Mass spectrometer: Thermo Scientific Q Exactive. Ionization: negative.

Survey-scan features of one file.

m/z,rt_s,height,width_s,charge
160.935,64,1.9e6,5,-
116.929,64,1.8e6,9,-
159.939,64,5.6e5,5,-
99.926,64,4.2e5,5,-
158.939,64,9.9e5,6,-
420.296,67,1.4e6,7,1
91.022,67,1.3e6,2,-
121.031,67,1.0e6,33,-
695.312,68,1.6e6,6,1
166.040,68,1.4e6,6,-
489.277,68,1.0e6,4,1
393.277,68,8.5e5,7,1
698.286,68,6.5e5,5,1
225.062,68,5.8e5,10,-
723.595,68,5.6e5,6,1
387.097,68,4.7e5,6,1
445.353,68,4.3e5,6,1
417.322,68,1.0e8,7,1
165.041,68,1.4e7,6,1
473.282,68,7.2e6,5,1
695.563,68,2.6e6,7,-
149.009,68,2.5e6,6,1
429.195,68,7.7e5,4,1
417.048,68,6.5e5,6,1
417.598,68,5.7e5,6,1
388.156,68,4.3e5,7,-
521.082,68,4.1e5,5,1
146.966,69,1.2e6,7,-
437.240,69,6.4e5,6,-
433.066,69,4.9e5,6,1
415.306,69,4.0e5,6,1
314.078,70,1.9e6,6,1
91.022,70,1.6e6,5,-
389.535,70,1.6e6,6,1
447.064,70,1.5e6,6,1
293.179,70,8.6e5,3,1
417.593,70,6.5e5,7,1
461.348,70,4.2e5,6,1
389.291,70,2.3e8,6,1
313.078,70,1.0e7,7,1
667.532,70,5.4e6,6,1
265.148,70,5.1e6,5,1
325.184,70,1.7e6,6,1
389.048,70,1.6e6,5,1
375.275,70,1.6e6,6,1
365.246,70,1.5e6,8,1
666.536,70,1.4e6,6,-
389.540,70,1.4e6,6,1
224.028,70,1.2e6,7,-
696.567,70,1.1e6,7,1
403.306,70,1.1e6,7,1
431.301,70,1.0e6,5,1
93.001,70,9.9e5,6,-
359.048,70,9.2e5,6,1
339.200,70,7.6e5,5,1
694.567,70,6.7e5,6,-
417.052,70,5.9e5,5,1
491.358,70,5.8e5,6,1
309.174,70,5.7e5,5,-
373.045,71,2.6e6,6,1
463.327,71,2.1e6,5,1
311.169,71,2.0e6,5,1
305.215,71,1.8e6,4,1
389.045,71,1.7e6,6,1
433.317,71,1.5e6,5,1
361.260,71,1.3e6,5,1
392.265,71,1.1e6,7,1
840.575,71,9.1e5,5,1
371.066,71,6.8e5,6,1
319.231,71,4.7e5,4,-
390.046,71,4.1e5,6,2
434.266,71,2.1e6,6,1
297.047,71,2.0e6,7,1
239.060,72,1.6e7,7,1
291.200,72,4.9e6,3,1
473.218,72,2.4e6,5,1
240.059,72,2.4e6,7,1
403.270,72,8.9e5,5,1
297.153,72,7.7e5,6,1
361.187,72,6.0e5,7,1
301.166,72,4.1e5,12,-
277.184,72,9.7e6,3,1
223.028,72,8.4e6,7,1
613.541,72,4.3e6,3,1
327.233,72,3.2e6,3,1
374.245,72,2.2e6,6,1
329.249,72,1.4e6,3,1
641.572,72,1.2e6,3,1
365.267,72,1.2e6,3,-
331.264,72,7.7e5,3,1
315.137,72,7.7e5,3,1
311.296,72,5.2e5,4,1
375.042,72,4.9e5,5,-
283.264,73,4.9e7,3,1
303.233,73,6.8e6,3,1
281.249,73,5.6e6,3,1
585.510,73,3.5e6,2,1
299.026,73,2.1e6,7,-
337.236,73,1.2e6,2,-
269.249,73,5.6e5,2,-
305.248,73,4.8e5,3,-
307.264,73,4.6e5,3,-
360.200,73,4.6e5,3,-
255.233,73,4.0e7,3,1
279.233,73,4.2e6,3,1
322.185,73,2.8e6,3,1
301.217,73,2.2e6,3,1
225.008,73,7.2e5,10,-
299.259,73,6.5e5,3,-
227.202,73,5.0e5,3,-
315.254,73,4.1e5,5,-
602.346,73,3.9e5,3,1
282.153,74,2.1e6,3,1
297.243,74,1.7e6,3,1
269.212,74,1.0e6,3,1
134.866,74,8.5e5,4,-
235.170,74,8.3e5,3,1
271.228,74,7.1e5,3,-
554.346,74,6.9e5,3,1
451.214,74,6.2e5,3,1
582.377,74,5.7e5,3,1
320.169,74,5.1e5,3,1
280.138,74,4.1e5,2,-
172.991,75,1.8e6,10,-
293.176,75,1.6e6,4,1
242.122,75,1.5e6,6,-
125.899,75,1.2e6,4,-
244.138,75,8.9e5,5,1
242.176,75,7.2e5,11,-
277.129,75,5.7e5,9,-
243.123,75,4.4e5,8,-
259.119,75,1.1e6,9,1
160.935,75,8.5e5,7,-
177.077,75,5.1e5,9,-
179.038,75,5.0e5,6,-
233.103,75,4.5e5,9,-
141.070,76,8.7e5,3,-
174.992,76,5.9e5,9,-
218.006,76,4.5e5,11,-
217.108,76,4.1e5,9,-
158.939,76,1.0e6,8,-
145.051,77,1.4e6,9,-
180.923,77,1.3e6,6,-
126.905,77,6.8e5,12,-
215.092,77,6.2e5,10,-
149.945,77,5.5e5,7,-
182.921,77,4.7e5,5,-
128.035,77,4.0e5,13,-
217.003,77,6.8e6,13,-
147.947,77,1.2e6,7,-
103.040,77,9.0e5,13,-
299.006,77,5.7e5,10,-
165.019,77,5.7e5,10,-
179.038,77,4.2e5,7,-
141.017,78,7.6e7,17,1
75.008,78,3.2e6,19,-
223.020,78,2.2e6,12,1
234.976,78,2.0e6,13,1
105.989,78,1.6e6,14,-
138.020,78,1.1e6,26,-
159.066,78,1.0e6,9,-
201.025,78,7.5e5,17,-
171.958,78,7.2e5,6,-
187.097,78,5.7e5,10,-
99.926,78,5.3e5,9,-
305.023,78,4.6e5,9,-
98.025,78,4.3e5,14,-
87.009,79,1.4e6,12,-
217.976,79,1.2e6,11,1
169.850,79,7.0e5,5,-
148.906,79,6.5e5,6,-
92.975,79,6.2e5,17,-
105.017,79,6.1e5,11,-
146.908,79,1.5e6,7,-
178.815,79,1.5e6,5,-
176.817,79,9.7e5,5,-
157.872,79,6.6e5,9,-
167.851,79,4.9e5,5,-
129.019,79,4.1e5,9,-
155.874,80,2.0e6,9,-
248.023,80,9.6e5,8,1
146.966,80,9.3e5,8,-
143.915,80,4.7e5,8,-
98.949,80,1.2e6,6,-
140.964,80,8.9e5,6,-
80.917,80,6.8e5,6,-
78.919,80,5.9e5,6,-
248.997,80,5.0e5,6,-
114.936,81,7.4e5,16,-
202.091,81,4.0e5,10,-
137.024,81,4.0e5,12,-
123.902,82,8.4e6,16,-
125.900,82,6.0e6,3,-
136.863,82,2.3e6,9,-
365.246,82,1.6e6,6,1
393.278,82,1.2e6,5,1
134.865,83,1.1e7,10,-
132.868,83,9.6e6,10,-
119.035,83,5.1e6,28,1
138.860,83,4.5e5,11,-
